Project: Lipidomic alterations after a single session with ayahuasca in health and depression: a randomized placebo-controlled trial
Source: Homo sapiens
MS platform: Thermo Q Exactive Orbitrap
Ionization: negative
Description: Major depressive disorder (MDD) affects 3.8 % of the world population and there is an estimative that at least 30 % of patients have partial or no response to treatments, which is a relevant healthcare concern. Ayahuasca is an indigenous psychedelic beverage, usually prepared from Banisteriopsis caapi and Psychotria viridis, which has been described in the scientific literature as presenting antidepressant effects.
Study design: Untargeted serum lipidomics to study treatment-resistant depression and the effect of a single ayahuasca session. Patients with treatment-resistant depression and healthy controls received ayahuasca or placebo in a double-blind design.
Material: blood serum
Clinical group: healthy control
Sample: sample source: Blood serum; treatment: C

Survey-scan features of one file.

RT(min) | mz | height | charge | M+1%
10.44 | 434.9322 | 8.8e5 | - | -
10.44 | 802.2646 | 4.4e5 | - | -
10.44 | 537.3814 | 3.9e5 | - | -
10.45 | 352.9292 | 2.3e6 | - | -
10.45 | 233.9243 | 9.8e5 | - | -
10.45 | 615.2705 | 8.2e5 | - | -
10.45 | 741.2980 | 8.0e5 | 1 | 61
10.45 | 412.8955 | 7.9e5 | - | -
10.45 | 765.3412 | 4.9e5 | - | -
10.45 | 585.3316 | 4.3e5 | - | -
10.45 | 315.9275 | 4.2e5 | - | -
10.47 | 284.9906 | 1.2e6 | - | -
10.47 | 232.9790 | 8.0e5 | - | -
10.47 | 210.9318 | 7.5e5 | - | -
10.47 | 216.9920 | 5.6e5 | - | -
10.48 | 174.9547 | 5.5e5 | - | -
10.49 | 154.9474 | 4.2e6 | - | -
10.49 | 765.2872 | 6.4e5 | - | -
10.49 | 768.3156 | 4.3e5 | - | -
10.50 | 537.3471 | 1.2e8 | 1 | 41
10.50 | 523.3314 | 8.0e6 | 1 | 38
10.50 | 657.3716 | 1.9e6 | 1 | 51
10.50 | 254.9488 | 1.6e6 | - | -
10.50 | 543.2849 | 1.3e6 | - | -
10.50 | 434.8615 | 8.3e5 | 1 | 35
10.50 | 336.9644 | 7.5e5 | - | -
10.50 | 633.3270 | 7.5e5 | 1 | 50
10.50 | 597.3498 | 7.3e5 | - | -
10.50 | 561.2876 | 5.9e5 | - | -
10.50 | 520.2422 | 5.4e5 | - | -
10.50 | 663.6297 | 4.0e5 | 1 | 58
10.50 | 550.8401 | 3.9e5 | - | -
10.51 | 441.2632 | 1.5e7 | 1 | 28
10.51 | 540.3216 | 1.4e7 | 1 | 40
10.51 | 513.3025 | 1.1e7 | 1 | 36
10.51 | 451.2920 | 7.4e6 | 1 | 28
10.51 | 477.3258 | 3.6e6 | 1 | 32
10.51 | 318.9955 | 6.5e5 | - | -
10.51 | 543.2300 | 5.6e5 | - | -
10.51 | 465.2801 | 5.3e5 | - | -
